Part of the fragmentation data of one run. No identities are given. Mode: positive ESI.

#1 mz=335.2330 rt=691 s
317.2488:999 303.2744:844 265.1943:547 233.1651:86 279.1953:83 293.3029:68 119.0696:59 289.2545:53 275.2418:52 318.3765:51 217.2722:46 299.3062:43 223.1454:42 277.3021:39 123.1328:39 149.0748:33 195.2343:30 261.2306:30 247.2448:24 291.3067:23 165.1450:23 307.3235:22

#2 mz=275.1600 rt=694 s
257.1805:999 229.1413:379 233.1994:348 219.1433:236 258.1292:175 205.1768:154 247.1438:144 215.2704:123 201.1702:113 153.0905:95 217.2158:85 191.1956:82 239.1942:62 189.2093:62 149.1033:56 179.1453:53 163.1994:52 187.1733:50 240.1409:50 135.1352:44 231.2734:43 177.1686:43

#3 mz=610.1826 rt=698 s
355.0694:999 285.0090:338 221.0840:272 299.0611:240 149.0446:194 239.0945:173 281.0506:141 400.9840:128 415.0357:103 418.9945:82 167.0551:58 344.9759:58 105.0698:44 266.9984:40 225.0427:33 373.0805:20 489.0557:19 359.0280:18 133.0855:17 326.9640:16 268.9781:16 227.2001:14

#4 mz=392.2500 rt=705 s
392.2448:999 308.1915:469 307.1839:340 374.2426:255 306.1795:115 309.1707:25 290.1798:16 364.2466:12 95.1185:11 106.9010:9 101.0227:9 229.9208:8 271.1115:8 126.0051:8 98.8760:8 162.8771:8 248.9630:8

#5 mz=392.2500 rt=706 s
374.3092:999 307.2133:542 308.1970:337 306.2429:158 289.1913:63 290.1919:38 363.2819:33 309.1220:26 224.0795:15 223.1074:14 373.2953:13

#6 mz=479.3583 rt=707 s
392.2887:999 461.3535:191 462.2855:134 419.3162:96 366.2575:83 391.4826:56 421.3221:53 323.3546:36 460.3781:35 367.3141:30 393.1111:27 365.3058:26 435.5067:24 447.4026:23 443.4421:23 406.3158:22 211.1058:22 388.3693:21 405.3509:21 433.4237:21 420.3432:18 434.4814:16

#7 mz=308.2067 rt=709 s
290.2067:999 207.0770:657 224.1450:438 291.1738:296 272.3264:153 280.3016:122 261.7402:108 289.2847:102 276.1894:91 225.1982:90 248.3005:85 232.2164:76 206.2221:73 238.1959:64 273.2664:64 281.2249:64 264.1691:61 178.1904:56 194.2193:56 207.8968:55 152.1223:53 180.0621:49

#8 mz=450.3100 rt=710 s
392.2907:999 432.3506:763 348.2558:286 433.3182:142 390.3612:101 394.2159:74 418.3387:67 391.2696:67 366.3577:64 405.3525:58 431.3795:56 415.3463:55 377.3552:55 376.3076:42 409.4416:38 422.4030:33 414.4555:31 204.2418:28 393.1205:28 331.3215:27 434.3470:26 320.2657:26

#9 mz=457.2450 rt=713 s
439.2807:999 397.3023:442 440.2981:395 425.3395:223 399.3247:210 421.3335:190 383.3253:133 325.2139:107 448.3478:105 401.2497:90 283.1913:89 422.3676:87 438.3642:85 369.2940:80 427.4664:79 355.3281:76 357.3662:71 339.2674:70 281.2967:69 270.3131:68 271.2118:68 373.2634:68

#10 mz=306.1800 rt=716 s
288.2357:999 223.0938:718 222.1440:487 289.2309:194 250.1920:142 246.2896:120 179.1755:106 184.1550:90 233.2869:89 231.1952:84 264.3048:84 271.2116:83 287.2642:80 260.2672:75 248.2615:74 123.1593:69 274.3193:68 243.1363:67 194.1683:64 223.7589:62 234.2126:62 278.2960:62

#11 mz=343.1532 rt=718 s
325.2564:999 287.1024:862 221.0763:512 283.1958:276 243.0867:214 269.2227:197 297.2533:156 326.3100:154 205.1595:145 285.2904:127 299.2885:122 255.2708:96 301.2950:93 149.1182:79 199.1807:77 307.3280:65 259.1831:65 220.2368:64 185.1543:61 223.0624:50 311.3017:49 175.1808:47

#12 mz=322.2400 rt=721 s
304.2261:999 305.2682:173 264.2191:154 290.2498:107 262.2086:94 280.2484:87 281.2046:87 195.1524:77 277.2477:63 238.1831:62 196.1426:59 303.3769:59 109.0840:58 313.0873:54 294.1819:52 287.2220:52 286.2367:50 220.1705:49 266.2306:45 166.1212:44 278.3369:42 121.0750:42

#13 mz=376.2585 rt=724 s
358.2756:999 293.1470:788 292.1913:422 302.2123:367 306.2383:358 359.2037:292 341.1488:111 316.2723:108 357.4075:98 222.2224:84 209.1132:83 168.1205:72 334.1950:72 299.2794:64 326.8316:62 317.1301:61 332.1797:59 330.1598:54 156.9524:53 320.2318:52 318.2984:52 340.2678:50

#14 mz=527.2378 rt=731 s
144.1014:999 102.0911:693 233.1499:532 302.1954:281 184.1690:271 427.2786:222 144.1378:167 265.1763:148 123.1161:86 245.1508:83 277.1756:82 226.1798:75 471.1237:64 467.3428:45 255.1201:45 181.0826:43 123.0413:41 295.1857:40 344.2033:39 202.1074:31 425.2529:29 439.2081:28

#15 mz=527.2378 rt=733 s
509.5898:999 497.4453:738 495.4051:481 467.4457:480 471.2654:421 302.2446:343 469.1387:334 510.4748:263 427.2909:263 470.1705:174 144.0871:154 484.3829:137 466.3737:134 508.6126:124 344.3208:117 485.3820:108 481.4889:104 387.2768:102 483.4578:101 184.1670:97 397.6826:91 395.3919:91

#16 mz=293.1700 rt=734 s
275.2079:999 109.0622:465 127.0579:410 237.0808:279 149.0218:268 233.2389:164 249.2452:145 257.1750:116 247.2290:106 235.2460:99 265.2569:81 123.1282:73 131.0910:65 179.1046:64 209.1096:53 219.0940:53 167.1469:50 151.1741:49 251.2574:43 163.1458:41 191.2277:40 261.2373:39

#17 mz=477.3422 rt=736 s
390.2701:999 468.9197:373 459.3955:164 460.3526:114 445.2690:82 102.1015:59 417.2332:53 419.3987:46 441.4321:28 364.3678:22 389.3463:22 376.3811:22 105.0380:18 365.2696:17 403.3392:16 401.2974:15 442.3573:15 351.1989:15 431.3596:14 421.3651:12 433.4191:12 418.2377:11

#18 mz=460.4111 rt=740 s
348.3167:999 321.3177:292 140.1168:106 347.3444:65 348.9539:58 443.3171:37 442.3897:23 404.2575:22 209.2387:15 425.2650:12 415.2743:12 235.1580:11 388.3289:10

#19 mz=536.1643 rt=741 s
299.0610:999 281.0504:604 149.0446:540 415.0355:398 344.9756:239 167.0550:159 359.0277:158 221.0838:105 223.0631:99 341.0167:77 239.0944:67 326.9649:60 225.0423:46 147.0652:32 355.0695:29 503.1059:16 297.0809:12

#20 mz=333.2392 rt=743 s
233.1892:999 315.2671:792 303.2604:109 275.2748:96 149.0998:96 273.2063:83 316.2491:75 287.2552:73 297.2700:65 305.3084:55 291.2855:38 251.3039:35 257.0874:34 247.2573:34 259.3008:33 151.0885:31 205.1876:31 123.1236:27 245.2078:27 179.1278:26 249.2125:25 191.2182:24

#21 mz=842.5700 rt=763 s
133.0856:999 277.2157:408 233.1894:357 278.2188:353 234.1926:268 134.0889:220 177.1117:182 121.0646:162 165.0907:157 147.0800:152 279.2215:151 227.1997:147 131.0700:114 90.0629:94 149.0956:76 235.1957:74 178.1150:73 175.0958:67 166.0939:63 148.0835:62 135.0895:56 122.0681:55

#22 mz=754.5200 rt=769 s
133.0855:999 233.1893:723 234.1925:575 121.0644:486 278.2185:421 277.2155:415 147.0798:330 134.0888:272 165.0905:220 235.1957:208 279.2216:195 122.0677:178 90.0628:172 148.0834:170 227.1998:148 149.0954:143 166.0938:122 177.1114:118 131.0699:81 163.1111:67 135.0892:64 177.1271:59

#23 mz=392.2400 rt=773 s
392.2436:999 308.1859:557 307.1837:498 306.1802:154 374.2404:24 309.1708:23 364.2484:22 290.1817:9 224.1090:7 363.2488:7 225.1138:6

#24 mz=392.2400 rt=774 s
307.2208:999 308.2053:750 306.2393:291 374.2939:265 309.1739:114 363.2963:55 364.3658:44 224.1358:35 290.2070:32 289.2879:29 223.2042:23 373.4181:15 170.1592:12 225.1255:12 375.1808:10

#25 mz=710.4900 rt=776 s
133.0854:999 121.0645:628 233.1896:614 234.1929:546 278.2186:501 277.2147:466 134.0887:325 147.0796:314 90.0628:296 165.0902:245 279.2227:206 148.0837:177 122.0677:172 235.1956:154 177.1104:148 149.0945:110 166.0946:96 135.0894:78 106.9020:70 186.0098:69 94.0223:64 419.7084:60

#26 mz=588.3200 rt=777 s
571.2948:999 135.0800:543 136.0834:281 286.1511:214 326.1823:212 327.1851:168 285.1476:139 287.1539:127 325.1789:100 133.0644:83 421.2269:64 173.0955:52 137.0866:43 134.0677:41 420.2238:40 174.0989:37 191.1063:25 570.2929:20 192.1097:15 459.2444:14 107.0489:13 419.2191:11

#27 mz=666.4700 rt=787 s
133.0856:999 564.3726:457 278.2188:429 277.2156:388 582.3826:381 134.0888:281 233.1896:274 279.2220:273 234.1925:248 177.1118:211 165.0907:203 121.0647:185 90.0630:147 498.3263:135 480.3135:111 178.1151:96 135.0896:91 147.0801:86 166.0941:83 235.1960:83 122.0679:80 131.0703:79

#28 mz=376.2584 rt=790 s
358.3018:999 293.1546:664 359.2501:484 302.2245:325 341.1760:142 292.2722:133 344.2067:126 313.1692:76 357.3972:74 334.2358:73 316.2448:70 156.9282:69 320.2285:65 278.9752:64 209.2047:64 299.2089:64 331.2462:64 196.0683:56 330.2942:55 288.2187:54 332.2520:54 123.0973:48

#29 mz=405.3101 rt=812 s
170.1363:999 169.1255:302 387.3569:108 155.0885:45 348.3118:37 388.3230:36 292.2892:31 171.1288:21 279.2047:19 330.3532:19 347.2942:18 151.1752:17 386.4048:15 369.3091:15 247.1830:12 277.2021:11 306.3282:11 153.1606:10

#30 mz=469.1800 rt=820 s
383.2149:999 460.1127:671 235.0812:241 401.1230:170 451.3294:115 460.8731:107 227.2417:59 450.4006:57 199.1190:48 433.1925:31 303.2692:28 228.2484:22 184.0614:19 452.3184:19 235.7428:17 217.1808:15 148.9847:12 409.2766:10

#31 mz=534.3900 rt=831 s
133.0855:999 405.2376:539 517.3625:483 278.2187:392 134.0888:355 165.0904:349 279.2218:340 277.2150:271 177.1116:271 404.2344:254 166.0938:216 121.0645:178 233.1892:157 234.1925:153 178.1149:151 135.0896:145 209.1166:143 90.0629:141 210.1203:140 323.2475:87 122.0677:73 167.0971:67

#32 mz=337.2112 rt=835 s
319.2634:999 301.2234:257 281.1573:230 209.1240:108 191.1586:102 177.1627:98 277.2684:94 309.1889:79 251.1688:71 283.2980:70 123.0638:63 235.2397:61 179.1065:59 291.2688:53 193.2230:51 151.0867:49 195.1867:49 320.1500:49 263.2318:48 125.0555:45 249.1673:43 279.2034:42

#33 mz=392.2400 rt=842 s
308.1859:999 307.1838:864 392.2443:306 306.1802:274 223.1266:46 374.2393:39 222.1226:30 224.1109:26 373.2299:25 225.1121:22 223.1092:21 289.1758:16 290.1826:13 364.2549:11 309.1747:10

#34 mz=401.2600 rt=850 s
301.1554:999 300.1844:986 299.2072:466 199.0505:146 200.0552:111 201.1031:87 301.7983:55 383.2891:21 225.0466:11 226.0874:10

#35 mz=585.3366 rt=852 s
371.2234:999 216.1556:607 538.4053:110 298.2223:81 567.3448:64 453.3100:61 371.8874:60 568.3965:50 331.2164:48 416.3254:37 159.0635:33 397.3531:29 227.2354:23 324.2932:22 123.0999:16 242.2354:15 255.1497:14 202.2028:14 176.0623:10

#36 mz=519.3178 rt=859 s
519.3184:999 419.2296:238 483.3415:121 136.0520:91 456.3180:50 383.2526:40 379.1985:33 184.1691:30 453.3319:22 218.1301:19 100.0755:19 302.1955:17 170.1534:12 227.1998:11 182.1534:11 202.1068:9 425.2997:9 124.1119:8 162.0756:8 102.0912:6 123.1165:6 463.2556:5

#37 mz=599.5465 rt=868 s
487.4932:999 460.4773:565 486.4955:105 348.3117:70 140.1400:40 581.4103:21 582.4146:16 374.4192:16 543.2505:13

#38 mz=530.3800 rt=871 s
132.0900:999 513.3582:397 512.4489:264 389.4139:199 471.4172:157 495.4550:128 472.4680:121 467.4433:96 470.3799:79 428.3811:65 521.6484:65 485.5072:61 494.6842:61 457.3774:53 388.1692:50 269.1109:48 484.5146:45 380.8014:44 316.3753:43 445.2111:41 387.4706:40 227.1747:39

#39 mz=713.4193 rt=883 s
499.3725:999 216.0620:926 581.4189:495 298.1857:436 416.2607:130 538.3885:76 159.0111:58 216.7556:57 695.2399:37 459.4016:34 242.0894:30 678.5441:30 367.3604:27 525.4881:19 406.3510:18 582.3209:17 299.0281:17 500.4846:15 655.5468:15 677.5251:14 166.0581:14 704.5458:13

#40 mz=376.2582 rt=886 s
358.3107:999 293.2081:219 359.2144:198 302.3386:107 316.2510:74 340.3906:58 341.2412:50 348.4024:37 357.2626:33 313.3131:28 157.1599:28 318.3660:28 209.1291:26 299.3043:26 331.2558:23 278.3210:21 276.2122:20 275.2709:19 303.3026:18 294.1423:18 342.3039:18 115.0853:18

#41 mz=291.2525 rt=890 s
273.1844:999 245.1894:417 203.1062:280 151.0961:238 189.0906:213 133.0856:175 149.0593:155 135.0801:151 193.0855:144 207.1010:130 191.1063:107 189.1269:97 175.1114:96 255.1738:88 179.0699:87 203.1423:81 213.0904:76 217.1217:64 215.1427:58 97.1010:55 151.0748:50 217.1583:45

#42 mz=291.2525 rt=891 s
151.0738:999 273.1959:780 133.0570:203 229.2085:170 89.0659:149 245.1666:74 179.0429:28 203.1033:28 235.1062:27 149.1289:26 207.0675:24 193.0688:24 274.1097:24 247.1722:22 221.1463:19 217.1087:18 255.1638:17 167.0455:17 135.0432:15 189.0914:14 107.1135:13 125.0587:12

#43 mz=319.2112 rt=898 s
301.2475:999 197.1229:987 263.1496:631 207.1375:188 149.1284:173 137.1269:145 179.2014:121 273.2454:106 283.2552:79 165.1625:78 191.2332:74 219.2114:70 302.1984:60 135.0738:59 217.1688:58 163.1346:55 259.2955:54 287.3266:49 245.2582:39 203.1307:38 275.3368:37 169.2097:36

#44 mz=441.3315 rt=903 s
423.2755:999 424.3514:760 391.9521:460 381.3140:397 395.3796:222 383.2943:192 283.2579:187 269.2876:170 309.2711:143 409.3292:136 405.3684:132 323.2483:123 397.3200:110 432.9235:109 367.3446:90 341.3933:85 315.2396:78 339.1354:78 300.3392:71 311.2123:69 227.1555:68 365.4370:68

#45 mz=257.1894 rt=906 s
239.1374:999 201.1597:164 215.1805:140 183.1849:139 221.2551:125 187.1623:125 197.0823:113 229.2682:91 240.0952:71 211.0175:62 159.1633:62 173.1398:57 149.1367:49 213.2292:48 225.1437:43 131.0225:37 155.1226:36 193.1246:36 168.9949:35 199.1528:35 203.2104:31 151.0386:29

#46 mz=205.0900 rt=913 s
135.0804:999 187.2084:646 177.1961:547 145.0572:267 159.1899:195 161.1803:154 147.0774:147 136.9757:102 111.1236:85 97.1297:83 188.1365:76 69.0381:50 162.1929:34 136.0914:29 105.1081:27 143.9987:25 143.1254:21 83.1116:18

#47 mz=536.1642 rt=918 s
299.0610:999 281.0505:605 149.0446:525 415.0355:437 344.9756:203 359.0276:157 167.0550:139 223.0629:104 221.0839:98 341.0169:79 239.0942:65 326.9647:47 225.0423:34 147.0652:30 355.0688:26 503.1055:25 297.0819:16 283.0301:12

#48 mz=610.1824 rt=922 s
355.0690:999 285.0088:376 221.0837:286 227.2000:252 299.0608:240 149.0444:204 239.0942:188 281.0503:151 400.9836:129 415.0352:91 418.9942:83 344.9755:68 167.0550:53 266.9982:51 225.0422:34 184.0727:19 268.9772:19 373.0790:17 359.0280:15 489.0555:13 326.9640:13 147.0650:13

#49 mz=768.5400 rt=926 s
133.0854:999 291.2309:349 292.2340:335 247.2048:326 248.2083:287 134.0888:253 293.2374:198 177.1115:175 121.0644:147 90.0628:139 165.0906:128 147.0798:125 253.2155:107 249.2112:97 131.0697:80 149.0954:65 178.1150:63 166.0939:61 148.0835:59 175.0956:58 135.0897:52 274.2232:45

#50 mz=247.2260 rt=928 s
107.0428:999 229.1522:336 89.0557:268 191.1164:158 149.1598:100 163.1709:89 177.1386:81 219.2395:68 135.0451:65 189.1420:62 185.1537:54 205.2335:35 201.1444:32 187.2107:31 123.1122:30 124.1057:27 85.0640:27 125.0834:27 151.1561:26 121.1350:26 137.1523:17 165.1685:17

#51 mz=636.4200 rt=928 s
103.0388:999 104.0420:204 233.1891:113 121.0644:109 105.0428:97 277.2155:90 234.1925:89 278.2186:87 165.0904:60 279.2217:58 235.1956:50 147.0647:46 147.0798:46 122.0678:42 166.0940:35 148.0833:28 133.0854:23 148.0682:19 149.0954:18 140.1427:11 209.1171:11 412.2603:10

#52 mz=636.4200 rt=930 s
619.4858:999 507.3217:204 235.0998:110 278.1924:104 277.2160:104 279.1758:101 618.4406:90 506.3428:84 323.2107:77 236.1394:72 321.2919:60 322.2597:58 237.0929:36 280.1873:35 496.4601:34 524.5850:33 281.1166:30 233.1984:29 324.1840:28 146.9998:28 209.0883:27 523.6243:26

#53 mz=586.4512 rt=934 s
133.0855:999 177.1117:263 117.0908:108 243.2312:46 97.1010:45 135.0799:44 155.1790:38 131.0699:36 285.1476:34 99.1167:32 221.1377:31 113.1322:22 135.1013:20 199.2051:19 102.0548:17 175.0963:16 216.1223:15 287.2572:14 111.1168:13 191.1056:12 372.2222:12 123.1165:11

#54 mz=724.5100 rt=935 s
133.0854:999 292.2343:339 291.2307:332 103.0388:295 134.0889:267 247.2049:251 248.2080:235 177.1116:192 121.0644:149 293.2370:147 90.0630:143 165.0903:135 178.1151:92 147.0800:89 131.0695:87 249.2124:87 149.0947:72 166.0932:68 135.0890:63 122.0685:56 163.1115:43 253.2128:39

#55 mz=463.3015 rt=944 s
405.2817:999 446.2572:558 445.3959:488 370.7827:230 376.2337:122 444.4915:87 403.2449:87 417.2915:64 431.2456:63 427.3492:59 405.9802:59 362.2563:48 389.2524:46 375.3004:41 407.2533:39 400.2171:39 454.8407:36 350.2798:29 228.2273:28 421.2167:26 435.5276:25 341.1616:25

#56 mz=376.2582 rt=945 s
292.2572:999 275.1884:766 358.2805:710 291.2407:597 274.2042:351 293.2517:336 359.2254:333 318.2478:304 260.2363:270 319.3482:211 302.3015:192 259.2522:184 341.2199:119 340.3734:93 332.3056:87 313.2710:86 316.3117:65 331.2975:54 157.1299:52 330.2916:52 301.2217:49 232.2496:47

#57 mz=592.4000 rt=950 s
103.0388:999 104.0421:213 592.3967:176 278.2188:140 277.2155:119 279.2218:113 165.0905:109 105.0429:107 147.0648:96 121.0644:84 233.1900:80 234.1925:75 166.0939:71 235.1171:58 209.1166:45 463.2411:45 236.1201:44 133.0858:40 210.1202:36 122.0678:35 235.1960:33 148.0680:29

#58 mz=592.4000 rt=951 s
575.4442:999 463.2701:285 462.2946:213 574.4912:131 279.1573:107 235.0593:92 278.2039:83 323.2138:69 322.2405:67 277.2277:66 236.0824:53 461.3402:52 237.0955:47 321.2238:46 209.1129:45 280.1695:38 210.1068:33 281.1555:30 165.0832:26 166.0345:26 211.1628:22 147.0967:20

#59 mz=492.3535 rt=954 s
405.2928:999 474.3483:821 418.2815:150 363.4008:142 436.3565:138 484.0153:116 475.3700:105 364.3422:79 456.3977:65 417.3193:38 483.2646:36 457.3305:34 406.1834:31 432.0713:27 380.4591:26 379.3819:26 434.4079:22 435.3403:22 138.0640:22 420.3068:20 447.5379:20 419.3245:19

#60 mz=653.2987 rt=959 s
597.3276:999 635.3514:282 541.2261:175 579.2932:139 581.4125:76 636.3447:23 523.3052:19 598.3631:19 595.5107:15 607.3288:12 551.4503:12 621.5262:10

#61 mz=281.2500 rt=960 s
263.2635:999 245.2692:224 235.2568:147 264.3253:88 223.2081:69 155.1085:60 169.1787:43 221.1766:36 207.2139:36 151.1488:35 225.2838:34 123.1258:34 179.1366:33 239.2365:31 211.1323:27 137.1181:24 165.0908:22 115.0975:21 253.2138:21 249.2067:21 97.0691:20 183.1383:20

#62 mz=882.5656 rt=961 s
750.5613:999 581.4200:823 467.3654:596 668.4935:508 699.4260:507 385.2536:488 499.2928:454 298.1759:374 585.5339:188 865.6261:163 216.0664:106 864.6373:88 795.6980:71 882.5591:47 302.2279:44 821.5375:42 363.3209:40 411.3031:24 822.4904:23 582.3617:23 416.2195:22 846.3398:22

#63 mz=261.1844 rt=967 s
243.2209:999 177.0612:665 163.0659:546 149.0491:433 205.1457:330 191.1187:297 135.0195:282 203.1229:170 217.1094:127 139.1816:98 233.0955:96 215.1483:87 187.1187:87 219.1819:72 201.1693:62 225.1968:53 244.1220:52 165.1418:47 95.1021:44 173.0856:39 175.1858:36 151.0809:35

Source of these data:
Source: Homo sapiens
Instrument: LTQ Orbitrap Velos
Method: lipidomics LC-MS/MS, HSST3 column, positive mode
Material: primary lung fibroblasts
Treatment: icMERS-CoV infection
Time: 48 h
Dataset: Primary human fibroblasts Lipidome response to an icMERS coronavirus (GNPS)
